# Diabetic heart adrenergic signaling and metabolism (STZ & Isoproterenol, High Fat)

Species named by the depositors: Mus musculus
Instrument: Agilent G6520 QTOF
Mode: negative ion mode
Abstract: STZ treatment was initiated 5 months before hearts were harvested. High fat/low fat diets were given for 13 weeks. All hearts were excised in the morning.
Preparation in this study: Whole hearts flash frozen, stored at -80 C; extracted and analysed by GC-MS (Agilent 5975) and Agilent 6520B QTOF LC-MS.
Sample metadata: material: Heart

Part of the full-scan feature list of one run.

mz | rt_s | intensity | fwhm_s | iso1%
460.221 | 720 | 6.7e2 | 6 | -
463.253 | 721 | 1.2e3 | 28 | -
499.254 | 721 | 8.7e2 | 26 | -
619.311 | 721 | 7.1e2 | 32 | -
406.142 | 721 | 6.8e2 | 27 | -
248.957 | 722 | 1.2e3 | 51 | -
431.158 | 722 | 1.2e3 | 15 | -
421.208 | 722 | 9.9e2 | 9 | -
459.282 | 722 | 9.1e2 | 20 | -
433.148 | 722 | 7.2e2 | 6 | -
434.270 | 723 | 1.2e3 | 15 | -
346.076 | 723 | 1.1e3 | 25 | -
475.266 | 723 | 9.6e2 | 15 | -
275.040 | 723 | 9.6e2 | 24 | -
333.094 | 723 | 8.2e2 | 14 | -
312.892 | 723 | 6.7e2 | 13 | -
473.247 | 724 | 1.1e3 | 22 | -
445.218 | 724 | 9.8e2 | 8 | -
520.087 | 724 | 8.7e2 | 53 | -
591.287 | 724 | 8.4e2 | 6 | -
500.234 | 725 | 7.3e2 | 36 | -
290.052 | 726 | 7.4e2 | 40 | -
709.322 | 726 | 6.9e2 | 79 | -
638.183 | 726 | 6.8e2 | 13 | -
505.248 | 727 | 9.8e2 | 33 | -
364.870 | 727 | 8.9e2 | 22 | -
262.988 | 727 | 8.0e2 | 14 | -
291.085 | 727 | 7.4e2 | 12 | -
134.961 | 727 | 7.2e2 | 45 | -
531.264 | 728 | 1.2e3 | 8 | -
209.921 | 728 | 1.1e3 | 48 | -
491.244 | 728 | 1.0e3 | 8 | -
177.024 | 728 | 9.2e2 | 21 | -
261.044 | 728 | 8.5e2 | 14 | -
460.210 | 729 | 1.1e3 | 41 | -
462.245 | 729 | 1.1e3 | 19 | -
367.223 | 729 | 7.8e2 | 25 | -
289.892 | 729 | 7.2e2 | 57 | -
259.965 | 730 | 9.9e2 | 53 | -
156.937 | 730 | 8.8e2 | 19 | -
291.081 | 730 | 8.7e2 | 17 | -
431.152 | 731 | 1.1e3 | 9 | -
262.991 | 731 | 9.1e2 | 15 | -
421.200 | 731 | 8.7e2 | 31 | -
221.829 | 731 | 7.9e2 | 179 | -
504.245 | 732 | 9.8e2 | 9 | -
336.880 | 732 | 8.3e2 | 35 | -
511.279 | 732 | 8.1e2 | 9 | -
406.135 | 732 | 7.0e2 | 9 | -
544.268 | 732 | 6.8e2 | 17 | -
637.179 | 733 | 1.0e3 | 47 | 38
527.251 | 733 | 9.7e2 | 42 | -
458.197 | 733 | 9.4e2 | 45 | -
591.308 | 733 | 7.1e2 | 9 | -
168.825 | 734 | 1.3e3 | 167 | -
341.016 | 734 | 1.1e3 | 21 | -
233.034 | 734 | 8.3e2 | 5 | -
333.085 | 734 | 8.1e2 | 9 | -
547.274 | 734 | 7.7e2 | 7 | -
304.050 | 734 | 7.6e2 | 7 | -
390.231 | 735 | 1.1e3 | 51 | -
432.241 | 735 | 1.1e3 | 5 | -
753.344 | 735 | 7.5e2 | 19 | -
319.076 | 735 | 7.1e2 | 18 | -
637.316 | 736 | 9.6e2 | 28 | -
444.111 | 736 | 9.5e2 | 40 | -
318.130 | 736 | 8.4e2 | 16 | -
417.161 | 736 | 7.7e2 | 18 | -
372.115 | 736 | 7.5e2 | 19 | -
729.329 | 736 | 7.4e2 | 70 | -
619.312 | 736 | 7.2e2 | 20 | -
195.019 | 737 | 9.9e2 | 43 | -
502.232 | 738 | 1.2e3 | 80 | -
415.154 | 738 | 1.1e3 | 50 | -
448.239 | 738 | 9.5e2 | 28 | -
475.256 | 738 | 9.3e2 | 5 | -
331.250 | 738 | 9.2e2 | 38 | -
477.254 | 738 | 6.9e2 | 16 | -
287.892 | 739 | 1.2e3 | 7 | -
255.808 | 739 | 1.2e3 | 109 | -
358.136 | 739 | 8.6e2 | 92 | -
198.944 | 739 | 8.5e2 | 63 | -
360.124 | 739 | 8.4e2 | 17 | -
278.138 | 739 | 7.4e2 | 21 | -
532.281 | 739 | 6.8e2 | 21 | -
177.024 | 740 | 9.4e2 | 19 | -
711.909 | 740 | 8.2e2 | 66 | -
289.055 | 741 | 1.2e3 | 17 | -
253.001 | 741 | 1.1e3 | 10 | -
120.030 | 741 | 7.1e2 | 14 | -
390.234 | 742 | 9.0e2 | 8 | -
637.312 | 742 | 8.4e2 | 4 | -
333.087 | 742 | 6.9e2 | 7 | -
290.055 | 743 | 8.0e2 | 11 | -
408.255 | 743 | 6.7e2 | 13 | -
365.202 | 744 | 7.9e2 | 32 | -
471.238 | 745 | 1.0e3 | 66 | -
346.076 | 745 | 9.9e2 | 42 | -
418.207 | 745 | 8.8e2 | 14 | -
591.300 | 745 | 6.7e2 | 9 | -
